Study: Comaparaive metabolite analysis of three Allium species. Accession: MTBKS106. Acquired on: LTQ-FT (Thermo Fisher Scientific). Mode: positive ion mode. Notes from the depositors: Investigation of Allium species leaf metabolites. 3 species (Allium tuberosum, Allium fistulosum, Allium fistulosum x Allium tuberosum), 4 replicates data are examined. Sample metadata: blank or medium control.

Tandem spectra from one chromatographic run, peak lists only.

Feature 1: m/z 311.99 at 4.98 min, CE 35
above 50% of base peak: 246.01, 269.90, 284.06
15-50%: 204.00, 248.03
4-15%: 176.94, 206.04, 210.08, 211.12, 247.05, 283.03

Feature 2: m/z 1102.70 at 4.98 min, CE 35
above 50% of base peak: 665.27
15-50%: 485.43, 647.31, 666.36, 1083.59, 1084.63
4-15%: 339.19, 391.30, 486.32, 504.22, 598.38, 607.32, 648.32, 891.40, 892.39, 971.44, 1043.39, 1044.57

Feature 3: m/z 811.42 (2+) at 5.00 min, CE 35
above 50% of base peak: 680.11, 736.32, 737.07
15-50%: 666.07, 681.00, 722.62, 788.12, 1164.55, 1165.54
4-15%: 727.69, 738.02, 793.30, 794.07, 801.68, 1065.46, 1066.43, 1221.56, 1222.56

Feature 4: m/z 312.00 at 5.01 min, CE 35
above 50% of base peak: 246.04, 269.86, 283.98
15-50%: 203.98, 248.05
4-15%: 176.98, 205.94, 210.13, 211.13, 247.04, 249.02

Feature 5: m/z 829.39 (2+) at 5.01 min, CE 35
above 50% of base peak: 583.35
15-50%: 584.45, 709.86, 812.00, 1058.39, 1075.43
4-15%: 538.48, 631.94, 680.31, 692.45, 701.20, 707.52, 710.48, 960.47, 978.29, 1057.41, 1059.39, 1076.33

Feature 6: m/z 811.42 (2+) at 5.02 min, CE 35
above 50% of base peak: 680.13, 736.30, 737.05
15-50%: 722.65, 788.14, 793.25, 1164.51
4-15%: 666.16, 681.02, 727.89, 801.61, 994.52, 1065.44, 1066.58, 1165.53, 1166.58, 1221.57, 1222.62

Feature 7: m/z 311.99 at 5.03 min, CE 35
above 50% of base peak: 246.05, 269.95, 284.01
15-50%: 204.04, 247.15, 248.00, 283.23
4-15%: 177.00, 205.96, 210.23, 211.19, 241.96, 245.10, 249.11

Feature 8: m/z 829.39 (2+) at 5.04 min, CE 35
above 50% of base peak: 583.32
15-50%: 584.33, 710.07, 1058.39, 1075.43
4-15%: 344.24, 632.12, 680.44, 692.33, 701.14, 707.71, 808.50, 811.71, 812.46, 960.41, 978.41, 1057.51, 1059.38

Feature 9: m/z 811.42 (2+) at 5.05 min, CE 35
above 50% of base peak: 679.84, 680.62, 736.31, 736.92
15-50%: 722.71, 737.56, 788.11, 1164.59, 1165.61
4-15%: 665.81, 666.51, 727.72, 793.13, 793.99, 801.68, 1065.43, 1221.57, 1222.55

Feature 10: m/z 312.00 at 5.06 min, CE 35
above 50% of base peak: 246.11, 269.94, 284.02
15-50%: 203.93, 247.08, 248.05, 283.19
4-15%: 177.11, 206.09, 209.03, 210.15, 211.12, 245.31, 249.04, 269.10

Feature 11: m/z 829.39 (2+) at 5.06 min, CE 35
above 50% of base peak: 583.35
15-50%: 584.36, 709.84, 812.52, 1058.38, 1075.36
4-15%: 344.29, 631.81, 680.42, 701.17, 707.37, 710.52, 808.55, 811.74, 978.35, 1057.45, 1059.44, 1076.40

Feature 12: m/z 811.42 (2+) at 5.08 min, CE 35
above 50% of base peak: 736.58
15-50%: 680.09, 737.48, 788.12
4-15%: 665.85, 666.57, 681.04, 722.63, 789.03, 793.07, 801.76, 1065.46, 1164.47, 1165.51, 1221.60, 1222.67

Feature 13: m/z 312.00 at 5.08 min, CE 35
above 50% of base peak: 246.01, 269.88, 284.04
15-50%: 204.06, 248.08
4-15%: 177.07, 206.04, 210.07, 211.15, 247.01, 283.13

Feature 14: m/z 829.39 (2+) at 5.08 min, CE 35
above 50% of base peak: 583.40
15-50%: 584.36, 710.13, 1058.40, 1059.37, 1075.42
4-15%: 344.37, 631.87, 645.08, 680.28, 701.13, 707.71, 811.73, 812.55, 820.76, 978.46, 1057.53, 1076.32

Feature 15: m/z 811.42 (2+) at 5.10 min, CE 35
above 50% of base peak: 680.11, 736.38, 737.11
15-50%: 681.02, 722.62, 787.89, 788.59, 793.12, 1164.56, 1165.52
4-15%: 665.83, 666.56, 728.11, 794.15, 801.80, 1065.46, 1221.60, 1222.56

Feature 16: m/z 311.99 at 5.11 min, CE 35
above 50% of base peak: 246.05, 269.93, 284.01
15-50%: 203.92, 247.08, 248.07
4-15%: 176.91, 206.02, 209.10, 210.07, 211.15, 283.13

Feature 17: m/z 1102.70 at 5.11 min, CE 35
above 50% of base peak: 665.31, 666.41
15-50%: 485.25, 647.33, 648.29, 1044.50, 1084.76
4-15%: 339.31, 391.28, 486.21, 607.30, 608.23, 632.21, 892.52, 893.39, 971.47, 1043.58, 1083.75

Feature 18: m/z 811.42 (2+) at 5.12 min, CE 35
above 50% of base peak: 736.56
15-50%: 680.10, 788.13, 1164.56
4-15%: 666.05, 681.04, 722.58, 737.41, 789.05, 793.23, 794.03, 801.73, 1065.46, 1066.54, 1165.56, 1166.59, 1221.63

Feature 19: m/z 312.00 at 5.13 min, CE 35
above 50% of base peak: 246.03, 270.02, 284.03
15-50%: 204.08, 248.03
4-15%: 176.96, 205.96, 210.16, 211.18, 247.08, 249.13, 269.39, 283.17

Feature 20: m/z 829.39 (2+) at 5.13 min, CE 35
above 50% of base peak: 583.40
15-50%: 584.43, 710.14, 812.15, 1058.44, 1059.38, 1075.43
4-15%: 632.05, 680.40, 692.49, 701.54, 707.55, 808.53, 850.38, 960.27, 978.44, 1057.40, 1076.51

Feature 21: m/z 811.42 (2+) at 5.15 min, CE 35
above 50% of base peak: 736.60
15-50%: 680.07, 737.48, 1164.57
4-15%: 665.82, 666.55, 681.00, 722.60, 787.87, 788.54, 793.22, 801.66, 994.49, 1065.50, 1066.45, 1165.52, 1221.51, 1222.60

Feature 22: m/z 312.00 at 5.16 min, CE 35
above 50% of base peak: 246.03, 284.01
15-50%: 204.03, 248.04, 269.95
4-15%: 177.05, 205.98, 210.15, 211.17, 242.05, 245.25, 247.03, 249.10, 269.29, 283.01

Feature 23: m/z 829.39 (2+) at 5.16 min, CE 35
above 50% of base peak: 583.38
15-50%: 584.37, 710.06, 812.59, 1058.34, 1075.37
4-15%: 632.06, 644.93, 680.30, 701.09, 707.34, 808.78, 811.72, 978.37, 1040.36, 1057.48, 1059.44, 1076.43

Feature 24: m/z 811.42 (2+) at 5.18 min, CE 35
above 50% of base peak: 736.56
15-50%: 680.08, 737.50, 1164.57
4-15%: 665.78, 666.53, 680.97, 722.67, 727.67, 787.83, 788.60, 793.28, 801.72, 994.43, 1065.49, 1066.48, 1165.58, 1221.54

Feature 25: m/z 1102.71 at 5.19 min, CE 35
above 50% of base peak: 665.27, 666.29
15-50%: 485.35, 486.35, 647.35, 648.31, 1044.58, 1084.58
4-15%: 339.15, 505.31, 607.47, 608.41, 632.25, 835.16, 891.86, 892.47, 893.37, 1043.80

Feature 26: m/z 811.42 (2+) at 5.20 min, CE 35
above 50% of base peak: 736.30, 737.01
15-50%: 666.14, 679.83, 680.55, 722.64, 788.13, 1164.56, 1165.53
4-15%: 727.79, 788.96, 793.20, 794.07, 801.68, 994.46, 1065.47, 1221.57, 1222.66

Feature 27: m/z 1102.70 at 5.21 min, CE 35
above 50% of base peak: 665.31, 666.30
15-50%: 485.29, 486.24, 647.33, 648.33, 1044.56, 1083.52, 1084.56
4-15%: 339.32, 487.29, 607.31, 608.36, 892.50, 893.38, 971.52, 989.36, 1043.58

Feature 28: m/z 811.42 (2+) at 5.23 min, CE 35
above 50% of base peak: 736.59
15-50%: 679.83, 680.59, 737.51, 788.08, 1164.61
4-15%: 665.87, 666.56, 722.38, 723.10, 727.72, 789.08, 793.10, 794.08, 801.75, 1065.49, 1165.57, 1221.56

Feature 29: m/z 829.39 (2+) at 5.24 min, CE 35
above 50% of base peak: 583.38
15-50%: 584.39, 710.05, 812.05, 1058.34, 1075.35
4-15%: 344.21, 631.85, 680.32, 692.55, 701.13, 707.64, 808.58, 812.92, 978.42, 1057.31, 1059.36, 1076.48

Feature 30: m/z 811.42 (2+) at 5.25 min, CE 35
above 50% of base peak: 680.10, 736.57
15-50%: 737.48, 1164.59
4-15%: 665.83, 666.57, 681.09, 722.32, 723.11, 787.88, 788.58, 793.14, 794.06, 801.78, 1065.48, 1165.55, 1221.56, 1222.54

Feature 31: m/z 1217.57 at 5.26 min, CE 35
above 50% of base peak: 608.30, 622.36, 751.65
15-50%: 396.12, 781.32, 1004.22, 1068.29, 1069.81
4-15%: 1015.83, 1153.36

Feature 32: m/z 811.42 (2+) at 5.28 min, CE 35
above 50% of base peak: 680.11, 736.37, 737.18
15-50%: 666.09, 722.61, 788.14, 1164.59, 1165.55
4-15%: 681.08, 789.01, 793.13, 794.01, 801.73, 1065.48, 1066.49, 1166.52, 1221.60, 1222.63

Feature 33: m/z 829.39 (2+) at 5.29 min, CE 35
above 50% of base peak: 583.36
15-50%: 584.44, 701.12, 709.88, 812.14, 1058.36, 1059.42, 1075.36
4-15%: 631.88, 680.40, 710.48, 797.65, 811.35, 850.31, 960.49, 978.36, 1057.35, 1076.42

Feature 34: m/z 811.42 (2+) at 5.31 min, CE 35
above 50% of base peak: 736.58
15-50%: 680.11, 737.49, 788.05, 1164.57
4-15%: 665.90, 666.56, 681.01, 722.62, 723.45, 727.84, 789.10, 793.13, 801.77, 1065.50, 1066.44, 1165.57, 1221.62

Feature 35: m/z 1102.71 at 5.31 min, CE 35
above 50% of base peak: 665.30, 666.32
15-50%: 485.21, 647.37, 648.34, 1044.52, 1084.68
4-15%: 339.30, 486.27, 487.22, 504.28, 607.28, 608.39, 892.49, 893.51, 971.45, 1043.40, 1083.60

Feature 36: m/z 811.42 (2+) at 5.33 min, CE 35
above 50% of base peak: 680.08, 736.33, 736.95
15-50%: 666.01, 722.67, 737.67, 788.12, 1164.58, 1165.57
4-15%: 680.98, 727.68, 793.37, 794.11, 801.71, 994.47, 1065.51, 1066.51, 1221.57

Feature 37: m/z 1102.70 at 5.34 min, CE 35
above 50% of base peak: 665.30, 666.39
15-50%: 485.38, 486.25, 647.31, 648.24, 1044.45, 1083.66, 1084.68
4-15%: 339.24, 504.31, 607.33, 608.38, 891.38, 892.47, 893.39, 971.51, 1043.57

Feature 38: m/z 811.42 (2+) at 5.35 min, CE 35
above 50% of base peak: 680.10, 736.62
15-50%: 737.40, 788.26
4-15%: 665.75, 666.50, 680.94, 722.98, 727.90, 738.02, 793.11, 793.85, 801.81, 994.38, 1065.49, 1164.48, 1165.53, 1222.35

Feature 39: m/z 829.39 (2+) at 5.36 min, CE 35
above 50% of base peak: 583.34
15-50%: 584.39, 710.14, 1057.54, 1058.40, 1075.36
4-15%: 631.99, 680.41, 692.50, 701.51, 707.55, 808.41, 811.70, 812.46, 821.14, 978.36, 1059.33, 1076.46

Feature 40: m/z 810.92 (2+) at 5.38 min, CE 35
above 50% of base peak: 736.35, 737.02
15-50%: 679.87, 680.55, 722.48, 788.18, 1164.54, 1221.54
4-15%: 665.86, 666.49, 728.08, 789.04, 793.34, 994.38, 1065.56, 1066.61, 1165.56, 1222.63

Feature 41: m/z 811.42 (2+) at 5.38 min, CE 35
above 50% of base peak: 680.07, 736.59
15-50%: 737.49, 1164.54
4-15%: 665.78, 666.52, 680.98, 722.59, 727.72, 787.86, 788.65, 793.23, 801.80, 1065.52, 1066.47, 1165.60, 1221.49

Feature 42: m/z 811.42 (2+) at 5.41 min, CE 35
above 50% of base peak: 736.30, 737.04
15-50%: 666.14, 679.83, 680.56, 722.60, 788.07, 1164.50, 1165.57
4-15%: 681.54, 728.71, 737.96, 789.00, 793.74, 1065.55, 1066.54, 1221.63, 1222.60

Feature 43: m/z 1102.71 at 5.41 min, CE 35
above 50% of base peak: 665.31, 666.38
15-50%: 485.30, 486.29, 647.33, 648.30, 1044.54, 1083.62, 1084.63
4-15%: 339.28, 504.27, 607.37, 608.51, 892.45, 893.32, 971.60, 1043.43, 1074.57

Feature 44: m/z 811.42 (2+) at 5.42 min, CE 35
above 50% of base peak: 736.60
15-50%: 680.11, 737.54
4-15%: 666.10, 680.98, 722.50, 723.20, 728.12, 787.87, 788.58, 793.21, 801.74, 1065.53, 1164.57, 1165.56, 1221.64, 1222.70

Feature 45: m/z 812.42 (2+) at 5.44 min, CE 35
above 50% of base peak: 737.59
15-50%: 680.25, 681.08, 736.80, 788.84, 1166.54
4-15%: 666.67, 723.25, 728.66, 789.56, 793.87, 794.53, 802.64, 1066.47, 1067.43, 1164.57, 1165.54, 1223.58

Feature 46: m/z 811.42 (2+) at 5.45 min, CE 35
above 50% of base peak: 680.11, 736.57
15-50%: 737.46, 1164.50
4-15%: 666.10, 681.07, 722.55, 787.84, 788.67, 793.13, 794.04, 801.75, 994.54, 1065.50, 1165.48, 1221.52, 1222.67

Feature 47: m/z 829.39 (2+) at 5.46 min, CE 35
above 50% of base peak: 583.31
15-50%: 584.38, 709.81, 1058.38, 1059.46, 1075.44
4-15%: 631.97, 680.41, 692.31, 701.10, 707.56, 710.45, 811.71, 812.64, 978.43, 1040.40, 1057.47, 1076.52

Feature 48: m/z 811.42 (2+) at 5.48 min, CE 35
above 50% of base peak: 680.08, 736.33, 737.01
15-50%: 666.12, 680.98, 722.61, 788.08, 1164.52
4-15%: 728.09, 738.01, 789.03, 793.05, 994.35, 1065.50, 1066.56, 1165.50, 1221.49, 1222.57

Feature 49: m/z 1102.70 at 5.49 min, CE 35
above 50% of base peak: 665.28
15-50%: 485.28, 647.27, 666.27, 1043.35, 1083.57, 1084.68
4-15%: 339.12, 486.21, 504.28, 607.20, 648.32, 891.41, 892.39, 970.47, 1044.39

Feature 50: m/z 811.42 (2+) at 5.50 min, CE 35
above 50% of base peak: 736.59
15-50%: 680.09, 737.52, 1164.55
4-15%: 665.83, 666.58, 681.05, 722.62, 787.85, 788.64, 793.32, 801.73, 994.55, 1065.51, 1066.51, 1165.56, 1221.55, 1222.57

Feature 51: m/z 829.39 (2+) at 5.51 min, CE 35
above 50% of base peak: 583.39
15-50%: 584.41, 710.07, 812.08, 1058.37, 1075.42
4-15%: 344.34, 631.72, 680.33, 692.52, 701.11, 808.66, 850.31, 961.35, 978.37, 1057.41, 1059.46, 1076.41

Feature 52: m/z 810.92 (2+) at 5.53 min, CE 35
above 50% of base peak: 680.04, 736.31, 737.01
15-50%: 666.02, 680.92, 722.74, 788.09, 1164.55, 1165.58
4-15%: 308.19, 728.07, 789.04, 793.19, 994.45, 1065.58, 1066.53, 1221.55, 1222.61

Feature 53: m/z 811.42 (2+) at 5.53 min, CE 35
above 50% of base peak: 680.51, 736.30, 737.02
15-50%: 666.05, 679.82, 722.64, 788.07, 1164.59, 1165.60
4-15%: 666.88, 727.74, 738.00, 793.18, 801.83, 1065.55, 1066.56, 1221.52, 1222.53

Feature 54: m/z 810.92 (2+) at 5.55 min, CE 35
above 50% of base peak: 680.08, 736.56
15-50%: 788.08, 1164.58
4-15%: 665.76, 666.48, 680.93, 722.66, 727.79, 737.45, 793.24, 801.60, 1065.58, 1165.66, 1221.52, 1222.48

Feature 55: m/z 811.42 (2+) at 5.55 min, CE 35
above 50% of base peak: 680.16, 736.32, 737.00
15-50%: 666.08, 681.06, 788.19, 1164.54, 1165.57
4-15%: 722.63, 723.45, 737.96, 788.95, 793.36, 793.99, 801.81, 1166.66, 1221.60, 1222.59

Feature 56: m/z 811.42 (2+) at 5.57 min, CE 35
above 50% of base peak: 736.65
15-50%: 680.07, 737.52, 788.15
4-15%: 665.80, 666.54, 681.03, 722.66, 793.14, 794.10, 1065.45, 1164.55, 1165.58, 1221.57

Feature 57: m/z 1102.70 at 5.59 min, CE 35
above 50% of base peak: 665.26, 666.25
15-50%: 485.27, 486.22, 647.28, 648.31, 1044.52, 1083.53, 1084.65
4-15%: 339.23, 391.24, 487.25, 607.23, 608.30, 892.40, 893.47, 971.44, 1043.38

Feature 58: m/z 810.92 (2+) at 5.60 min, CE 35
above 50% of base peak: 680.01, 736.57
15-50%: 1164.54
4-15%: 665.98, 680.90, 722.63, 737.48, 787.81, 788.42, 793.02, 794.01, 994.45, 1065.40, 1066.53, 1165.52, 1221.55, 1222.64

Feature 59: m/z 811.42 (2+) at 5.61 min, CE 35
above 50% of base peak: 736.55
15-50%: 680.08, 737.51
4-15%: 666.07, 681.09, 722.60, 727.71, 787.83, 788.60, 793.26, 794.13, 801.76, 1065.51, 1066.56, 1164.53, 1165.51, 1221.57, 1222.63

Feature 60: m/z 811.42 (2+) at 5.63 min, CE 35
above 50% of base peak: 736.61
15-50%: 680.05, 788.17
4-15%: 666.12, 681.02, 722.63, 737.54, 793.69, 801.73, 1065.52, 1066.50, 1164.57, 1165.53, 1221.57

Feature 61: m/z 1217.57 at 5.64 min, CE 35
above 50% of base peak: 1004.41
15-50%: 450.42, 749.24, 752.47, 780.59, 812.98, 891.72, 919.46, 1005.11, 1082.70, 1153.46
4-15%: 449.06, 465.47, 608.33, 714.21, 1124.97, 1189.73, 1200.43

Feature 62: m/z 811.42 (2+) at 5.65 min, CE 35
above 50% of base peak: 680.46, 736.32, 736.98
15-50%: 666.19, 679.75, 722.73, 788.21, 793.22, 1164.55, 1165.52
4-15%: 737.90, 789.14, 801.68, 1065.50, 1066.48, 1166.60, 1221.56, 1222.66

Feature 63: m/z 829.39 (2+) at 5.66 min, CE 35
above 50% of base peak: 583.33
15-50%: 709.85, 1058.38, 1075.37
4-15%: 584.31, 645.06, 680.41, 701.15, 707.53, 710.49, 811.65, 812.52, 961.40, 978.45, 1040.33, 1057.43, 1059.41, 1076.39

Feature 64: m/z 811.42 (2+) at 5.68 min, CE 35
above 50% of base peak: 680.15, 736.63
15-50%: 666.26, 737.55, 788.06
4-15%: 681.03, 722.43, 723.21, 793.11, 794.11, 801.69, 1065.54, 1066.51, 1164.56, 1165.58, 1221.60, 1222.56

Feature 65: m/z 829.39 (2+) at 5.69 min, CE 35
above 50% of base peak: 583.32
15-50%: 584.47, 710.10, 1058.39, 1075.49
4-15%: 631.81, 680.33, 692.63, 700.83, 701.43, 811.78, 812.63, 821.19, 850.36, 978.37, 1057.56, 1059.41, 1076.50

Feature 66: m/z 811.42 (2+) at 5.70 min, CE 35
above 50% of base peak: 680.09, 736.33, 737.03
15-50%: 666.15, 681.05, 722.59, 788.12, 1164.56, 1165.57
4-15%: 723.36, 727.69, 738.02, 793.10, 801.72, 1065.48, 1066.51, 1166.57, 1221.57

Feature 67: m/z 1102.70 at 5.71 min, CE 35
above 50% of base peak: 665.31, 666.39
15-50%: 485.25, 486.17, 647.32, 648.33, 1044.46, 1084.57
4-15%: 339.36, 487.24, 504.36, 607.24, 608.37, 891.42, 892.32, 893.26, 1043.46, 1083.56

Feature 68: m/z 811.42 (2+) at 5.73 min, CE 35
above 50% of base peak: 736.60
15-50%: 680.08, 737.50, 1164.54
4-15%: 666.10, 681.05, 722.41, 723.09, 787.88, 788.55, 793.17, 801.83, 1065.52, 1066.53, 1165.60, 1221.53

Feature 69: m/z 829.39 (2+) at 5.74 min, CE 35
above 50% of base peak: 583.36
15-50%: 584.46, 701.14, 710.03, 812.11, 1058.44, 1075.38
4-15%: 344.34, 632.09, 680.34, 692.26, 707.56, 808.65, 820.98, 850.39, 1057.61, 1059.49, 1076.51

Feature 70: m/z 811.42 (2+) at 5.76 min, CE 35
above 50% of base peak: 736.60
15-50%: 680.08, 788.14, 1164.53
4-15%: 666.06, 681.10, 722.62, 737.53, 793.27, 801.75, 994.49, 1065.51, 1165.52, 1221.53, 1222.60

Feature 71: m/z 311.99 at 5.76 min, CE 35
above 50% of base peak: 246.05, 269.94, 284.02
15-50%: 204.02, 248.04
4-15%: 176.94, 206.04, 210.12, 211.12, 247.06, 249.14, 283.02

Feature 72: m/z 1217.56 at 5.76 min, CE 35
above 50% of base peak: 750.48
15-50%: 569.22, 594.34, 608.39, 693.14, 780.69, 1003.32, 1081.59, 1184.26
4-15%: 1185.52

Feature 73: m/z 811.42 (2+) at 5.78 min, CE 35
above 50% of base peak: 736.65
15-50%: 680.08, 737.61, 788.11
4-15%: 665.85, 666.54, 681.02, 722.68, 727.92, 789.06, 794.43, 802.10, 1066.39, 1164.59, 1165.67, 1221.52, 1222.56

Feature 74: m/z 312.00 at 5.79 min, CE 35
above 50% of base peak: 245.99, 269.92, 284.00
15-50%: 203.95, 248.06
4-15%: 177.05, 206.05, 210.13, 211.16, 247.07, 249.16, 283.13
